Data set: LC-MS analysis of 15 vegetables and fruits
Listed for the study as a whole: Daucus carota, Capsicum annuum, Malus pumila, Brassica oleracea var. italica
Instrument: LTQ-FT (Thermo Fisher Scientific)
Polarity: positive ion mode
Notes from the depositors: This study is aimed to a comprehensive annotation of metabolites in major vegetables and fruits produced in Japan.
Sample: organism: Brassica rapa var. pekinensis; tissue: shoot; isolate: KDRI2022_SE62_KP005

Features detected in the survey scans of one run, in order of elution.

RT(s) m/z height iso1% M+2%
2176 514.086 1.0e4 - -
2176 318.202 9.3e3 - -
2176 394.242 7.3e3 - -
2179 931.425 3.0e4 - -
2179 295.165 2.8e4 - -
2179 436.342 1.3e4 35 -
2185 243.086 2.2e4 - -
2185 427.218 1.7e4 - -
2192 846.248 3.3e4 - -
2192 511.069 2.8e4 - -
2192 528.095 2.5e4 - -
2192 431.111 2.5e4 - -
2192 217.154 2.1e4 - -
2192 671.959 1.6e4 - -
2192 294.264 5.5e3 - -
2196 693.165 3.8e4 44 -
2196 386.050 3.1e4 - -
2200 710.192 2.4e4 - -
2200 369.117 2.0e4 13 -
2200 420.113 1.7e4 - -
2200 263.139 1.2e4 - -
2200 403.086 1.2e4 - -
2200 288.192 9.5e3 - -
2204 540.128 3.8e4 - -
2204 318.155 3.7e4 - -
2204 417.102 2.4e4 - -
2204 455.057 2.2e4 - -
2204 635.132 8.4e3 - -
2210 448.180 1.7e4 - -
2210 750.201 1.4e4 - -
2210 471.279 1.1e4 - -
2215 626.211 4.3e4 24 -
2215 400.066 2.8e4 - -
2215 377.063 1.6e4 - -
2215 359.097 1.0e4 - -
2215 962.237 9.2e3 - -
2220 265.154 2.6e4 - -
2220 356.133 2.0e4 - -
2220 455.130 1.3e4 - -
2220 360.112 8.3e3 - -
2220 480.058 6.8e3 - -
2220 336.108 5.8e3 - -
2226 404.155 6.0e4 - -
2226 225.075 2.3e4 - -
2226 675.749 2.0e4 - -
2226 195.087 5.2e3 - -
2226 145.049 5.2e3 - -
2226 227.983 5.1e3 - -
2230 328.223 4.4e4 20 -
2230 449.106 3.3e4 - -
2230 379.096 1.2e4 - -
2234 411.149 4.9e4 - -
2234 816.352 4.3e4 - -
2234 300.053 3.9e4 - -
2234 816.495 3.8e4 - -
2234 393.139 3.4e4 - -
2234 816.208 3.0e4 - -
2234 346.197 2.0e4 - -
2234 816.063 1.5e4 - -
2234 494.089 1.1e4 - -
2234 674.263 9.2e3 - -
2234 511.115 6.7e3 - -
2234 1127.636 5.0e3 - -
2238 816.638 3.3e4 - -
2238 816.781 2.5e4 - -
2238 816.926 1.5e4 - -
2238 381.222 5.4e3 - -
2238 333.299 4.9e3 - -
2243 579.237 2.1e4 - -
2243 1002.158 1.5e4 - -
2243 396.260 8.6e3 - -
2243 398.144 7.6e3 - -
2243 839.159 6.3e3 - -
2243 199.988 5.9e3 - -
2246 808.398 4.7e4 - -
2246 826.465 1.7e4 - -
2246 503.247 1.4e4 - -
2246 371.145 1.4e4 - -
2246 372.130 7.0e3 - -
2246 342.238 6.9e3 - -
2249 508.192 4.6e4 27 -
2249 245.186 3.3e4 17 -
2249 549.181 2.3e4 - -
2249 919.246 1.9e4 - -
2249 383.247 1.3e4 - -
2249 688.242 1.1e4 - -
2249 403.254 6.4e3 - -
2249 705.168 4.6e3 - -
2253 657.392 6.2e4 - -
2253 452.100 2.1e4 - -
2256 397.106 3.4e4 - -
2256 755.428 2.5e4 - -
2256 611.261 9.9e3 - -
2256 942.085 7.5e3 - -
2259 905.198 1.8e4 43 -
2259 366.212 1.6e4 - -
2259 889.173 1.3e4 - -
2259 561.182 1.2e4 - -
2259 491.992 1.1e4 - -
2259 409.030 1.0e4 - -
